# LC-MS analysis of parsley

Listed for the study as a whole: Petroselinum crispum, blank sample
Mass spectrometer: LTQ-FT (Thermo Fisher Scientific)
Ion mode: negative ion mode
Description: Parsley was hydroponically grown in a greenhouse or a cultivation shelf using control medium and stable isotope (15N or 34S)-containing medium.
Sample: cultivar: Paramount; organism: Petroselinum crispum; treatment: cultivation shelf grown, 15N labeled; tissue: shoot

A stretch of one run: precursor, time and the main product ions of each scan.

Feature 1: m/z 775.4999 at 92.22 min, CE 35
729.6629;0.07,507.4175;0.07,505.4349;0.99,489.4109;0.04,487.4395;1.00,465.5166;0.06,431.2996;0.45,413.3622;0.47,291.2880;0.04,287.3390;0.11

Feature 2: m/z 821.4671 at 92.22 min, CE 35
804.2209;0.67,803.3730;1.00,802.4828;0.86,777.5925;0.34,759.6359;0.56,741.8424;0.44,729.0056;0.41,719.4833;0.32,484.2433;0.30,372.2040;0.22

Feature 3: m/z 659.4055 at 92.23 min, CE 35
641.3882;0.26,615.0733;0.12,612.8996;0.09,605.4586;0.06,480.2336;0.09,475.4149;0.36,399.3854;0.09,277.2922;0.95,233.2398;0.06,201.1832;1.00

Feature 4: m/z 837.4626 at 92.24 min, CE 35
819.6131;0.13,809.1102;0.15,795.6187;0.13,793.2064;0.27,791.4984;1.00,790.1598;0.18,585.3276;0.14,545.3714;0.14,438.1616;0.14,323.1554;0.15

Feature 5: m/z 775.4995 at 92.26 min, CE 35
729.5193;0.03,691.0183;0.02,507.4577;0.08,505.3832;1.00,487.4120;0.83,431.3537;0.30,413.4050;0.48,287.2679;0.06,285.1572;0.04,249.0659;0.03

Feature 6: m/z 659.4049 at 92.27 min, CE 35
642.6724;0.03,641.2988;0.23,615.9634;0.09,591.3967;0.05,540.6096;0.03,475.4133;0.28,447.3337;0.04,399.2587;0.12,277.2680;0.59,201.2413;1.00

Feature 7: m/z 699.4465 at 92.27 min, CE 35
553.5460;1.00,535.5179;0.05

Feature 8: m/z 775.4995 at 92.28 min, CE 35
730.6483;0.07,506.5295;0.60,505.3544;0.97,488.3987;0.73,487.4214;1.00,432.3859;0.17,431.3669;0.49,414.4127;0.46,413.3897;0.50,292.2995;0.07

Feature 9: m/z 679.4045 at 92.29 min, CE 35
661.4641;0.09,635.3678;1.00,634.6027;0.09,485.1321;0.14,447.3544;0.16,429.1851;0.15,415.3412;0.07,350.1661;0.07,249.2077;0.19,211.2683;0.33

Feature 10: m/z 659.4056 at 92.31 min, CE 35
643.0801;0.10,640.8918;0.13,616.2916;0.06,615.2866;0.14,613.5391;0.06,509.2216;0.08,475.2819;0.24,449.2079;0.10,277.3255;0.97,201.0862;1.00

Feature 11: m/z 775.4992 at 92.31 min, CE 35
758.5638;0.08,730.4721;0.08,506.4740;0.71,505.4354;1.00,488.5205;0.66,487.3848;0.90,432.4230;0.14,431.3965;0.33,414.4180;0.25,413.4155;0.61

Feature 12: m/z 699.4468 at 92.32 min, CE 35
681.5486;0.05,655.3735;0.02,553.5731;1.00,535.4987;0.07

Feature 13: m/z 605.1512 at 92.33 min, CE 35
587.2083;0.15,563.3326;0.66,545.3158;0.51,544.6926;0.04,517.1168;0.04,473.3160;0.25,467.0964;0.05,443.2711;0.03,311.1754;0.05,269.1088;1.00

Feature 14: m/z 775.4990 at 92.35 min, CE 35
729.8574;0.10,506.3364;0.70,505.4221;0.86,488.3776;0.54,487.4544;1.00,432.3143;0.21,431.3613;0.42,414.3928;0.42,413.3506;0.46,287.2227;0.12

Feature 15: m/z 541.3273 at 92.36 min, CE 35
532.4047;0.04,523.2546;0.18,497.4519;0.05,495.3747;0.03,481.4111;1.00,208.9210;0.03

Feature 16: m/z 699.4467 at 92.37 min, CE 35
681.5854;0.03,653.4048;0.04,553.5337;1.00,535.6699;0.08,463.2966;0.02

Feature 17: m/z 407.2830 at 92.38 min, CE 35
389.3548;1.00,343.3442;0.06

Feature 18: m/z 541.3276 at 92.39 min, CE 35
523.3566;0.16,481.3420;1.00

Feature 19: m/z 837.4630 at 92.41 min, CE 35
819.8311;0.51,814.7918;0.47,800.5643;0.31,792.8958;0.28,791.4991;0.76,790.4632;1.00,737.8026;0.26,581.4722;0.24,559.4299;0.28,539.2176;0.43

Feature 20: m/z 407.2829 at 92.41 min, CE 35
389.3596;1.00,343.4067;0.07,329.3863;0.02

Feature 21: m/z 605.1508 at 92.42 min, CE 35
588.5720;0.04,587.3922;0.13,563.2176;0.67,561.2448;0.05,559.2057;0.04,545.1783;0.42,473.3295;0.27,455.3398;0.08,311.1063;0.06,269.1302;1.00

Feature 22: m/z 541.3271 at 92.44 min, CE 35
523.4622;0.08,495.3248;0.03,481.3829;1.00

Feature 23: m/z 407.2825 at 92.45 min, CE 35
389.3546;1.00,343.3273;0.07

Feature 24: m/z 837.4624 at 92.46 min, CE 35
819.4370;0.15,818.6304;0.18,801.4682;0.39,791.5995;1.00,790.5545;0.89,686.3506;0.07,678.5008;0.08,642.8242;0.05,594.5911;0.10,485.4707;0.06

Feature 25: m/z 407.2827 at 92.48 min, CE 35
389.3732;1.00,343.3870;0.04

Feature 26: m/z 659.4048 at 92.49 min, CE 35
645.5410;0.13,642.3754;0.19,598.8647;0.23,476.4483;0.30,475.1731;0.39,278.3433;0.43,277.1799;0.56,201.9763;0.26,201.1414;1.00,190.9843;0.12

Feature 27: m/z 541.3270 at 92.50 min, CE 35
524.4548;0.11,506.0432;0.02,498.4064;0.04,496.1611;0.03,482.4523;1.00,481.5763;0.18,414.3573;0.02

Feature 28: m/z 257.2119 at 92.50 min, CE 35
239.1459;1.00,229.1447;0.18,224.8446;0.11,213.1330;0.40,211.2258;0.41,199.1207;0.05,173.1391;0.14,170.8693;0.07,168.9044;0.06,152.9606;0.04

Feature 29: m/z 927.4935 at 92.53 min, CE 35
909.6011;0.12,898.8119;0.10,896.3857;0.08,882.9639;0.37,881.1876;0.35,863.0573;1.00,859.5235;0.15,806.9002;0.17,763.7094;0.06,615.8254;0.08

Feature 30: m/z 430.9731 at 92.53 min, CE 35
413.3468;0.58,412.2251;0.20,388.8001;0.17,387.4764;0.24,386.2254;0.18,329.2021;0.18,281.0666;1.00,269.1317;0.27,169.0352;0.77,144.9790;0.28
